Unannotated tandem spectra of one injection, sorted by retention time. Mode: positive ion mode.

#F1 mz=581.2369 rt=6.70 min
581.2311   16
566.4516   6
565.4420   10
564.4478   37
283.2832   25
282.2809   100
282.2041   4
163.0728   4

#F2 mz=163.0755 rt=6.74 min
163.0781   100
105.0757   17
105.0316   26

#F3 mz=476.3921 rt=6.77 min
476.3850   48
441.3790   9
307.2674   12
283.2585   24
282.2774   100
282.2245   22
265.1497   10
241.0518   11
238.1614   13
209.0510   13
197.1031   12
193.0687   9
191.0147   9
169.1200   9
163.0825   11
152.0733   11
149.0520   9
133.0874   14

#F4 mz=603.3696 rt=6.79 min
603.3640   100
601.3990   15
601.3451   9
557.3671   10
487.2356   7
458.2375   10
446.2491   9
425.2576   8
415.2700   7
365.1046   8
298.2260   8
293.1817   9
291.2281   9
265.0074   9
240.1719   8
237.2209   10
227.2046   10
133.0863   19

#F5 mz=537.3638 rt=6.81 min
509.3692   9
395.1604   6
341.1980   4
337.1057   6
325.1957   6
283.2642   4
282.2872   9
265.2750   5
260.1603   5
255.2382   5
253.2142   12
233.0928   5
228.2041   22
227.2013   100
227.1518   9
225.0181   4
177.1053   5
163.0826   5

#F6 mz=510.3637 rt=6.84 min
510.3665   38
508.3384   7
507.3589   6
421.3586   10
327.1953   7
311.2938   6
293.2041   6
277.0800   7
255.1644   9
253.1953   7
253.1774   10
233.0426   8
228.2023   16
227.1963   100
177.1198   6
163.1146   8
133.0811   8
111.0817   7

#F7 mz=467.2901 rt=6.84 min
467.2915   13
428.3077   6
421.3112   5
420.2315   6
371.2348   5
341.2367   6
310.1704   5
283.1807   6
263.1728   6
255.2313   22
228.2049   17
227.2003   100
213.1065   7
211.1242   5
205.0746   6
203.0623   6
196.1387   6
153.0924   6

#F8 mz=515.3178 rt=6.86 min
515.3193   100
499.2795   12
374.0764   14
336.2449   12
331.2308   11
330.2404   13
269.2251   12
233.1972   14
227.1959   17
227.1621   12
205.1734   14
191.1833   17
190.1603   11
189.1141   14
175.1488   14
175.1301   18
143.0854   11
133.0561   13

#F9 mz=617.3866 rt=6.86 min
617.3805   100
614.4390   32
614.3499   18
609.2927   8
501.3144   8
409.2630   8
398.2486   7
371.2513   7
295.1792   7
277.1505   7
254.2429   13
227.2044   19
191.1461   7
175.1230   8
163.0837   9
143.0966   8
121.0704   10
112.1188   8

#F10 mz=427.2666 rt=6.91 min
427.2657   100
365.2850   6
355.2152   14
355.1835   8
299.1400   6
297.1300   7
281.1360   39
281.1035   13
253.1359   6
251.1334   12
225.0778   33
221.0868   6
208.0710   9
207.0630   39
197.0792   9
195.0648   16
179.0663   30
123.0744   6

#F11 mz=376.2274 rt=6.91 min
321.1216   29
279.2119   23
277.1055   26
266.1697   36
255.2263   100
255.1647   19
228.2056   21
227.2018   44
227.1666   26
226.2099   30
225.0389   23
215.1493   23
207.0479   28
195.1050   21
174.0699   37
150.0615   32
149.0674   23
93.0759   21

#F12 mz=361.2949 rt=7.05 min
359.3799   5
256.2404   17
255.2272   100
233.0751   4
166.0721   5
163.0706   14
145.0909   4
142.8977   6
133.0769   5

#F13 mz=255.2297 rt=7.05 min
225.0467   66
190.9637   93
190.9487   95
173.1535   100
157.0640   95
154.9411   76
136.9276   59
127.1140   73

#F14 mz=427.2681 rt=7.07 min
425.3036   68
369.1953   53
355.2027   77
310.3038   53
303.1071   76
277.2488   85
251.1166   57
226.8289   80
224.0502   63
223.1317   92
203.1705   81
175.0723   55
171.1410   59
167.0648   75
165.1279   71
155.0789   91
105.0728   84
85.0513   100

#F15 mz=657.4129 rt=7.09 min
657.4156   100
541.2101   2
519.2744   7
503.2867   7
503.2220   2
403.1926   2
371.1892   2
357.2448   2
312.2607   2
288.1250   2
245.1344   2
238.1656   3
215.1201   5
215.0875   2
169.1313   2
116.0870   2
99.0528   2
98.9838   3

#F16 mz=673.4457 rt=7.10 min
671.4397   29
671.3946   26
670.4961   21
556.2466   16
351.2620   42
343.1921   26
325.1968   100
325.1403   26
323.2135   29
321.2394   32
306.2361   18
236.0878   18
189.0984   16
183.0523   15
173.1595   21
165.0904   15
163.0684   23
117.1003   19

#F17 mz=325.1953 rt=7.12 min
325.1968   100
323.2397   5
323.2032   3
322.8930   1
317.1866   2
269.1463   2
263.2769   4
263.2078   3
259.1199   3
247.2443   3
233.1126   3
186.2210   7
185.1163   2
177.1200   1
167.0493   2
98.9813   4

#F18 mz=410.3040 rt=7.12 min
352.2667   5
351.2603   21
252.9216   6
239.1422   16
211.1034   11
121.0626   4
98.9849   100

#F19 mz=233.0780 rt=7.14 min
233.0785   100
171.1287   5

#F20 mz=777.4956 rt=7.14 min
777.5062   100
775.4527   30
451.2726   28
441.2566   18
429.2863   21
429.2654   27
365.1395   17
356.2009   25
355.2138   74
355.1684   20
317.1961   21
299.1513   43
281.1343   22
226.0778   19
225.0796   27
225.0605   26
197.0678   17
179.0708   27

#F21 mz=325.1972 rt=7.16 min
325.1980   100
323.2589   4
303.0276   3
284.0934   2
281.2793   4
267.1921   3
263.2795   3
239.1826   2
235.1625   3
219.1581   2
211.1223   5
209.1853   2
186.2173   3
185.1560   3
181.1582   4
163.1539   2
98.9855   17
95.0826   3

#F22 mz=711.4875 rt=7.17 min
709.4484   7
708.3793   4
366.1323   9
365.1286   23
337.1064   5
304.2198   5
303.2147   5
289.2276   5
255.2328   6
174.1591   8
173.1513   22
173.1183   8
172.1443   17
171.1368   100
115.1103   5
98.9883   5

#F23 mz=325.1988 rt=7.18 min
325.1967   100
294.2867   8
281.2961   6
269.1212   8
247.2460   9
223.1786   5
186.2236   5
155.0085   5
98.9868   11

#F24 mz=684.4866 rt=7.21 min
684.4780   32
682.4073   11
573.8242   10
450.9979   9
353.2693   21
351.2428   11
338.0930   20
338.0613   12
337.1080   97
337.0381   12
270.2509   9
269.2525   34
255.2328   18
227.2025   17
177.1127   24
172.1351   11
171.1370   100
98.9810   11

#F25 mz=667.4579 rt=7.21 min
664.4354   9
366.1382   6
365.1313   52
365.0813   14
352.2824   7
351.2622   14
337.1181   6
326.2018   9
325.1975   27
255.2341   18
211.1140   11
199.1700   8
199.0897   6
172.1404   11
171.1362   100
171.1049   10
166.0839   8
98.9855   44

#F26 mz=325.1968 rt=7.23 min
325.1925   100
313.0526   5
307.2783   2
291.2265   3
289.2662   4
285.2633   4
265.2630   5
237.0953   6
233.1870   3
213.1784   3
211.1321   4
211.1012   3
207.1265   8
181.1266   4
161.1310   4
158.1482   5
107.0928   4
98.9840   7

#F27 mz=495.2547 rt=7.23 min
495.2528   100
493.3470   3
440.1951   4
439.1953   15
439.1511   5
387.2124   2
384.1324   4
383.1436   9
365.1210   3
350.1765   3
327.0658   5
284.2885   3
268.8954   2
255.2374   5
254.2336   2
191.1803   2
153.0985   2
98.9830   2

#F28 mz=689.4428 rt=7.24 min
689.4382   79
687.5004   19
687.4365   16
687.3981   16
675.4166   11
670.4514   11
391.2593   12
388.2632   11
351.2607   21
338.1090   45
337.1044   100
256.2368   12
255.2247   12
227.1962   13
227.1277   10
164.0753   19
163.0740   29
105.0383   10

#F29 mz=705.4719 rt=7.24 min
705.4791   33
703.4062   7
702.4886   11
702.4525   10
645.4203   6
459.2950   5
395.2233   8
373.2008   6
366.1401   22
365.1357   100
352.2654   17
351.2585   9
351.2099   9
337.1042   6
239.1381   5
227.2072   6
184.0751   17
98.9880   31

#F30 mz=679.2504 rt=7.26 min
677.4775   36
677.3655   5
366.1346   13
366.0991   9
365.1343   100
365.0641   5
338.1242   6
338.0894   5
337.1030   65
333.2083   4
311.2143   5
310.3051   6
308.2720   8
307.2607   33
177.1157   4
98.9832   4

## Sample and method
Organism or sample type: Homo sapiens
Acquired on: maXis
This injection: method: reverse phase C18, positive ESI, maXis II; treatment: decomposition of donor body outdoors; clinical group: deceased; material: skin swab; extract: 80% methanol
Dataset: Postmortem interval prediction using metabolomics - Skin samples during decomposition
